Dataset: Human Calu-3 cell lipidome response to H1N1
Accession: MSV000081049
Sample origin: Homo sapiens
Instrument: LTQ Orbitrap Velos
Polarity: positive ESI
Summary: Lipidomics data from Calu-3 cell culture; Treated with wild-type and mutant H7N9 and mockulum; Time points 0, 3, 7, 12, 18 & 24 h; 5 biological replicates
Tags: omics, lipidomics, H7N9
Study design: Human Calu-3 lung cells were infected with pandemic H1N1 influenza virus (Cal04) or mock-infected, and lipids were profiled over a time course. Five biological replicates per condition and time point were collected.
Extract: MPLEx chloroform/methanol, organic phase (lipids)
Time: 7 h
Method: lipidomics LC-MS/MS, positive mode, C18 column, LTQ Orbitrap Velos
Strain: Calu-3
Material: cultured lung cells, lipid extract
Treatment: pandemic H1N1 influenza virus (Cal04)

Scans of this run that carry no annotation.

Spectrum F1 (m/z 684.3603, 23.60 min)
191.199 0.07
342.423 0.05
381.217 0.05
431.387 0.06
510.610 0.17
601.209 0.11
635.640 0.18
636.314 0.06
638.350 0.07
639.471 1.00
641.065 0.03
665.856 0.23

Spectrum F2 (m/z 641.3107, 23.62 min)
102.102 0.04
137.099 0.04
199.148 0.04
272.929 0.05
337.961 0.05
339.028 0.07
340.026 0.06
395.088 0.10
396.090 0.15
397.097 0.10
472.122 0.05
473.129 0.06
500.124 0.05
508.155 0.05
523.141 0.04
525.153 0.09
526.161 0.06
527.171 0.09
528.180 0.29
529.182 0.37
584.242 0.38
585.245 1.00
589.596 0.04

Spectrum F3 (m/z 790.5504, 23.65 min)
163.196 0.04
184.070 1.00
185.075 0.09
277.245 0.05
286.163 0.05
399.295 0.05
424.763 0.05
525.167 0.10
526.103 0.05
526.154 0.06
585.006 0.06
621.944 0.05
632.424 0.05
653.054 0.05
661.270 0.09
668.195 0.04
668.637 0.05

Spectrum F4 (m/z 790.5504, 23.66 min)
309.237 0.07
396.454 0.06
487.276 0.06
503.197 0.10
534.292 0.09
560.642 0.07
591.656 0.11
602.227 0.07
605.631 1.00
607.719 0.11
631.378 0.06
639.375 0.08
649.543 0.08
658.246 0.12
659.440 0.12
660.266 0.06
666.612 0.18
675.230 0.06
685.393 0.04
711.589 0.08
730.223 0.12
731.617 0.21
735.388 0.10
744.637 0.06
755.382 0.07
762.469 0.14
772.560 0.29
773.216 0.11

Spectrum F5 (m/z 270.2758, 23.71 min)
158.152 0.23
229.921 0.02
270.276 1.00

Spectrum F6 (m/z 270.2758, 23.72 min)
71.064 0.05
121.950 0.03
158.081 1.00
158.878 0.09
188.244 0.03
191.054 0.06
199.242 0.05
225.993 0.03
229.160 0.03
252.232 0.39

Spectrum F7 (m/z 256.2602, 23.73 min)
116.129 0.05
163.109 0.07
169.113 0.09
179.144 0.06
181.145 0.15
186.028 0.18
198.225 0.11
214.173 0.28
220.104 0.10
221.094 0.30
224.167 0.07
228.824 0.05
237.268 0.25
238.062 1.00
239.154 0.28

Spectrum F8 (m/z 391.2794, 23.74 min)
99.109 0.03
113.089 0.09
117.096 0.04
131.130 0.05
137.129 0.06
149.094 0.16
150.964 0.02
161.029 0.03
205.186 0.02
216.048 0.05
247.188 0.02
251.042 1.00
275.207 0.10
278.321 0.08
279.173 0.29
303.168 0.04
304.202 0.06
306.088 0.03
307.280 0.02
332.061 0.03
335.181 0.19
349.365 0.04
373.324 0.33
374.684 0.05

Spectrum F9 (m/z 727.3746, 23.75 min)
90.970 0.04
106.861 0.05
116.113 0.05
184.071 0.39
308.127 0.04
309.174 0.05
335.052 0.05
341.925 0.04
342.164 0.04
367.741 0.04
369.177 0.33
402.987 0.04
450.397 0.05
525.166 0.05
526.172 0.06
532.294 0.05
543.496 0.05
557.199 0.18
582.221 0.06
607.534 0.04
613.261 0.82
637.311 0.05
659.277 0.09
669.321 1.00
700.221 0.37
727.373 0.11

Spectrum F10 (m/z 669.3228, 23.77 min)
181.024 0.18
189.029 0.03
227.044 0.03
245.091 0.08
283.106 0.12
313.116 0.32
339.168 0.03
353.183 0.03
369.178 1.00
383.194 0.03
501.137 0.04
557.199 0.57
613.261 0.96
669.323 0.44

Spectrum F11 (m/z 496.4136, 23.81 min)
97.100 0.03
104.106 1.00
117.089 0.03
124.998 0.02
133.084 0.50
177.110 0.14
184.071 0.38
195.120 0.03
239.145 0.03
283.171 0.09
435.218 0.03
479.389 0.02

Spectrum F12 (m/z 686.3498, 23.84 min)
343.281 0.08
356.197 0.11
407.263 0.05
428.299 0.04
429.257 0.14
430.105 0.13
431.086 0.48
447.249 0.05
459.410 0.09
467.670 0.08
492.418 0.06
524.398 0.06
551.701 0.04
565.936 0.05
566.554 0.05
571.497 0.04
583.376 0.04
588.695 0.05
602.027 0.05
625.348 0.34
626.470 0.14
627.362 0.14
628.599 0.06
640.195 0.04
651.631 0.07
667.855 0.09
668.551 0.36
669.488 1.00

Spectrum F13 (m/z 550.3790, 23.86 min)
184.018 1.00
532.435 0.94
533.401 0.06

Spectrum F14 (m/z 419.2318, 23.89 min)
117.007 0.23
181.027 0.03
193.035 0.15
219.090 0.06
221.075 0.41
275.112 0.02
297.149 1.00
323.137 0.03
401.176 0.04

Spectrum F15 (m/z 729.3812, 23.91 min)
644.053 0.04
668.631 0.03
669.545 0.10
670.375 0.33
671.361 1.00
711.501 0.04
712.464 0.02

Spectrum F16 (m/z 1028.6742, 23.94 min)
431.392 0.12
547.397 0.21
553.267 0.14
583.825 0.15
611.694 0.14
706.349 0.26
727.132 0.13
744.314 0.36
838.362 0.12
853.356 0.12
908.558 0.20
929.796 0.26
941.724 0.28
943.556 0.30
944.483 0.24
949.377 0.13
964.801 0.19
968.526 0.36
969.411 0.12
976.347 0.13
983.885 0.30
984.978 0.23
992.413 0.26
1002.791 0.14
1009.952 0.28
1010.700 1.00
1011.520 0.26
1012.562 0.19

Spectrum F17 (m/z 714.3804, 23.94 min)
181.024 0.07
184.071 0.03
191.140 0.03
245.090 0.03
283.106 0.06
283.259 0.03
313.116 0.15
339.168 0.03
369.178 0.65
383.193 0.02
501.138 0.02
557.198 0.37
613.260 1.00
669.322 0.78

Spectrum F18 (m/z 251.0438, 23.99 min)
109.083 0.04
117.139 0.13
121.128 0.04
123.157 0.06
133.103 0.03
135.097 0.05
139.139 0.02
145.116 0.03
149.074 0.03
151.134 0.06
155.138 0.04
175.016 0.44
177.195 0.03
191.146 0.12
193.015 0.08
209.127 0.14
215.161 0.29
219.036 0.05
221.104 0.02
223.187 0.08
223.948 0.03
232.247 0.04
233.157 1.00
233.919 0.08

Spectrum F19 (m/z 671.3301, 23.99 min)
181.023 0.16
182.027 0.05
183.028 0.03
245.090 0.05
246.092 0.03
283.106 0.06
284.108 0.06
285.110 0.02
313.116 0.12
314.119 0.17
315.121 0.10
369.177 0.33
370.181 0.55
371.184 0.49
503.143 0.03
557.200 0.02
558.202 0.22
559.204 0.47
614.263 0.20
615.266 1.00
671.328 0.52

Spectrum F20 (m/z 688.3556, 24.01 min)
95.084 0.11
97.100 0.10
104.106 0.13
109.099 0.06
121.099 0.10
128.954 0.06
131.832 0.04
133.084 0.28
135.115 0.06
171.139 0.06
184.070 1.00
192.068 0.05
197.973 0.04
230.195 0.05
256.995 0.05
265.249 0.07
268.017 0.23
311.148 0.06
349.343 0.09
360.965 0.24
477.535 0.05
525.152 0.08
526.279 0.20
530.504 0.05
557.190 0.06
627.223 0.27
675.054 0.05

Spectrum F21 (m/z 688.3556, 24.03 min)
131.101 0.09
265.167 0.10
297.196 0.14
331.284 0.08
431.033 0.15
432.105 0.21
433.174 0.09
460.469 0.13
470.124 0.11
503.492 0.22
518.389 0.12
526.354 0.30
533.492 0.10
585.314 0.09
588.706 0.16
603.192 0.34
626.661 0.11
627.458 0.73
628.350 0.15
629.341 0.27
630.484 0.08
631.260 0.10
632.539 0.14
656.362 0.10
660.574 0.08
670.555 1.00
671.650 0.38
678.953 0.08

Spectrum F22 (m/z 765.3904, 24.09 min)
508.415 0.10
578.703 0.08
580.612 0.18
604.641 0.08
619.862 0.11
636.244 0.13
662.438 0.12
667.636 0.82
669.442 1.00
674.305 0.12
679.730 0.08
680.755 0.12
683.599 0.08
692.399 0.09
694.281 0.08
705.341 0.33
706.440 0.12
707.483 0.13
709.459 0.14
721.480 0.56
728.681 0.11
730.488 0.37
737.983 0.13
740.700 0.16
746.727 0.23
747.536 0.34
748.845 0.33
756.580 0.13

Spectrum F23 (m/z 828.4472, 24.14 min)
104.106 0.04
124.997 0.02
142.121 0.24
160.131 0.12
184.071 1.00
223.969 0.04
309.275 0.04
455.958 0.02
605.529 0.03
613.261 0.05
669.324 0.04
677.298 0.03
741.427 0.03

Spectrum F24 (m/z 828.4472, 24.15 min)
184.073 0.04
622.393 0.02
643.602 0.03
669.425 1.00
725.364 0.03
741.932 0.03
767.649 0.02
768.354 0.03
769.516 0.03
810.388 0.13
811.778 0.04

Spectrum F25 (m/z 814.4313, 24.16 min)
95.946 0.02
104.106 0.03
120.964 0.08
124.998 0.03
128.105 0.46
145.095 0.03
146.115 0.21
152.985 0.02
184.070 1.00
207.995 0.38
208.998 0.05
209.999 0.04
221.177 0.02
307.752 0.03
353.331 0.02
362.393 0.02
369.176 0.04
389.027 0.04
607.547 0.09
613.256 0.11
629.532 0.07
631.749 0.02
669.318 0.17
783.432 0.03
803.533 0.03

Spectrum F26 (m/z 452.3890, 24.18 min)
133.084 0.14
155.008 0.03
177.110 0.02
239.145 0.03
258.275 0.04
280.296 1.00
298.306 0.35
378.271 0.10
434.297 0.11

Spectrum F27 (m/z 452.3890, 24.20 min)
280.327 0.04
298.276 0.30
409.305 0.03
434.312 1.00
435.349 0.70
452.384 0.06

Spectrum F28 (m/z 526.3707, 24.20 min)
104.106 0.50
105.109 0.17
133.084 0.03
167.978 0.02
184.071 1.00
185.074 0.39
186.075 0.25
239.043 0.07
240.046 0.05
337.018 0.03
338.022 0.03
414.053 0.03
465.226 0.04
469.112 0.09
470.114 0.52
508.359 0.16
526.369 0.65

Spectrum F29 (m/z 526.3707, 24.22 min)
184.046 0.12
185.035 0.07
186.005 0.03
327.205 0.02
341.393 0.03
465.232 0.03
469.025 0.04
470.138 0.19
506.411 0.03
508.411 1.00
509.373 0.09
517.807 0.02

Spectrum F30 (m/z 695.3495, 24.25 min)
183.964 0.49
277.731 0.20
330.254 0.21
411.239 0.15
415.012 0.19
416.930 0.15
438.522 0.28
439.169 0.39
441.191 0.20
443.248 0.15
483.432 0.17
540.289 0.17
546.821 0.28
562.216 0.17
570.228 0.24
576.798 0.17
581.614 0.15
597.524 0.37
610.515 0.63
632.482 0.20
635.226 1.00
636.504 0.69
638.443 0.17
660.164 0.49
664.274 0.40
666.580 0.23
668.355 0.16
677.492 0.92

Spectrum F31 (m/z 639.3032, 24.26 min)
184.070 0.03
337.019 0.03
338.022 0.03
339.024 0.03
393.081 0.05
394.084 0.09
395.086 0.07
470.115 0.02
471.117 0.03
526.175 0.15
527.178 0.32
582.237 0.22
583.240 1.00
639.302 0.16

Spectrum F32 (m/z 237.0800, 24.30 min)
116.967 1.00
134.977 0.11
152.987 0.03
195.033 0.68

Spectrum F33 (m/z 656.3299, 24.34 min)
283.306 0.07
394.261 0.22
398.182 0.08
400.237 0.45
415.388 0.12
431.389 0.13
439.435 0.09
450.407 0.08
468.475 0.22
482.384 0.27
510.370 0.09
526.518 0.11
536.294 0.12
558.491 0.08
560.806 0.10
571.110 0.09
572.203 0.13
596.362 0.21
597.528 0.93
600.206 0.33
612.524 0.19
614.055 0.26
615.474 0.10
621.704 0.07
633.889 0.08
637.746 0.15
638.536 1.00
639.427 0.36

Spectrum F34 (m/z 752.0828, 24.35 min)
114.852 0.03
115.074 0.43
125.058 0.06
127.032 0.03
133.085 0.04
143.068 1.00
171.063 0.19
184.070 0.69
185.074 0.06
203.023 0.03
214.201 0.03
215.126 0.05
283.257 0.08
323.323 0.03
381.150 0.03
387.397 0.03
421.210 0.05
524.326 0.03
562.236 0.07
589.994 0.04
639.230 0.10
647.039 0.10
653.477 0.07

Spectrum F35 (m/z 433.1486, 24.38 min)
98.983 1.00
208.950 0.21
210.947 0.27
212.944 0.04
244.994 0.06
320.915 0.04
321.024 0.04
322.911 0.04
377.088 0.09
433.147 0.20

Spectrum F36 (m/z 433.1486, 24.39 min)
208.941 0.05
210.962 0.07
318.984 0.13
320.883 1.00
322.902 0.66
373.435 0.02
377.103 0.90
415.388 0.08
416.356 0.03

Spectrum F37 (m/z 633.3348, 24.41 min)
293.344 0.23
297.273 0.10
303.317 0.12
309.295 0.16
365.378 0.14
397.453 0.16
427.315 0.18
433.184 0.14
434.723 0.15
443.417 0.11
474.345 0.13
482.473 0.10
485.842 0.17
510.149 0.11
513.370 0.14
528.367 0.15
545.511 0.14
548.313 0.44
572.032 0.11
573.437 0.44
577.315 0.50
587.654 0.11
597.297 0.15
602.785 0.18
605.629 0.17
615.321 1.00
616.241 0.32
624.189 0.36

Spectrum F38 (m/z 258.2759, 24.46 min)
103.963 0.02
113.919 0.04
126.125 0.02
129.052 0.03
141.087 0.03
151.017 0.03
155.154 0.03
157.021 0.03
165.092 0.07
180.051 0.03
183.089 0.02
185.117 0.02
198.113 0.13
199.178 0.03
199.962 0.03
202.228 0.03
210.084 0.02
214.944 0.03
216.122 0.11
217.012 0.03
223.044 0.08
230.255 0.08
240.240 0.67
241.135 1.00

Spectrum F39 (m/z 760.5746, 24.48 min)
184.028 1.00
281.037 0.08
282.032 0.04
430.033 0.03
437.232 0.03
496.534 0.03
503.393 0.04
504.374 0.13
505.186 0.05
526.383 0.03
547.359 0.06
575.589 0.12
606.614 0.05
657.083 0.03
675.338 0.06
676.452 0.03
677.255 0.04
685.789 0.03
697.463 0.03
699.421 0.08
700.383 0.03
701.507 0.05
702.501 0.04
717.383 0.03
724.645 0.03
728.608 0.03
742.583 0.16
743.598 0.13

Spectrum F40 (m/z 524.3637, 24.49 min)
104.106 0.50
184.071 1.00
258.106 0.03
341.300 0.03
506.353 0.10
524.363 0.20

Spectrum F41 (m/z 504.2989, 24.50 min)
120.965 0.04
145.996 0.02
195.000 0.03
341.301 0.11
443.247 0.15
461.258 1.00
504.298 0.05

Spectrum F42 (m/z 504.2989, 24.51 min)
443.261 1.00
443.886 0.04
461.283 0.90
486.300 0.17
487.321 0.03

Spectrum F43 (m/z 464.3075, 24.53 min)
95.084 0.06
97.100 0.04
98.983 0.03
109.100 0.04
111.116 0.03
123.115 0.04
155.008 0.77
171.135 0.23
173.018 0.03
180.040 0.02
223.976 0.02
224.975 0.53
267.265 0.10
292.296 1.00
310.306 0.79
341.302 0.06
343.309 0.03
390.272 0.13
421.265 0.08
446.296 0.20
459.169 0.02
461.185 0.05
462.187 0.04
464.301 0.33

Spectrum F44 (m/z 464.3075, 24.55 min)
310.311 0.26
404.224 0.03
421.246 0.49
422.101 0.04
446.279 1.00
447.263 0.12

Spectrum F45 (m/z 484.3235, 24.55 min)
95.084 0.09
97.100 0.11
104.106 0.44
105.109 0.15
107.084 0.04
109.100 0.08
123.114 0.03
125.095 0.18
126.097 0.05
171.099 0.11
184.071 0.11
189.109 0.06
229.074 0.02
229.085 0.02
242.301 0.03
253.848 0.03
281.038 0.03
281.873 0.03
310.305 0.04
312.311 0.04
341.300 0.27
342.304 0.17
343.307 1.00
466.228 0.04

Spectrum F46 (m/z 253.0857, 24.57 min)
95.085 0.12
97.101 0.04
98.983 0.05
105.034 0.04
108.925 0.57
109.099 0.11
116.966 0.40
121.100 0.05
123.080 0.05
123.116 0.08
126.935 0.12
132.961 0.19
135.114 0.05
137.131 0.06
150.954 0.17
150.972 0.06
165.159 0.03
168.982 1.00
193.000 0.13
195.033 0.38
196.166 0.06
207.171 0.04
211.027 0.09
217.191 0.05
229.920 0.37
235.164 0.08
235.201 0.07
239.916 0.07

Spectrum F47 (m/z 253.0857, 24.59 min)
59.086 0.16
115.131 0.03
119.054 0.04
123.138 0.03
133.043 0.06
141.113 0.02
151.003 0.04
155.080 0.03
165.094 0.02
168.962 0.04
175.107 0.08
176.801 0.10
178.986 0.04
192.984 0.33
195.021 0.81
197.178 0.09
207.215 0.16
211.030 0.66
217.193 0.16
225.272 0.06
235.069 1.00

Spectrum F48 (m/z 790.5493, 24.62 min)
184.048 0.05
309.080 0.02
446.267 0.04
518.346 0.03
533.760 0.04
591.273 0.19
604.453 0.06
605.636 1.00
606.279 0.03
663.249 0.02
667.199 0.08
687.461 0.07
692.566 0.03
699.137 0.03
703.600 0.04
716.544 0.02
729.109 0.05
731.523 0.14
733.392 0.02
734.416 0.03
746.270 0.03
747.795 0.07
754.314 0.06
757.554 0.04
760.615 0.03
772.501 0.34
773.496 0.13
785.289 0.02

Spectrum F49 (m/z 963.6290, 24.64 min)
341.228 0.13
464.330 0.22
482.284 1.00
482.929 0.05
902.581 0.02
945.541 0.04

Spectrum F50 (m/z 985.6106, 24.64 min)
164.006 0.02
184.070 0.02
341.301 0.08
443.247 0.17
461.257 1.00
504.298 0.49
541.208 0.03
559.219 0.03
584.251 0.06
597.234 0.07
863.490 0.14
881.500 0.05

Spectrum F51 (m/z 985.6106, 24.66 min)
443.300 0.05
461.377 0.09
504.309 1.00
863.595 0.12
924.615 0.26
926.475 0.03
942.729 0.02
967.246 0.03
967.854 0.04
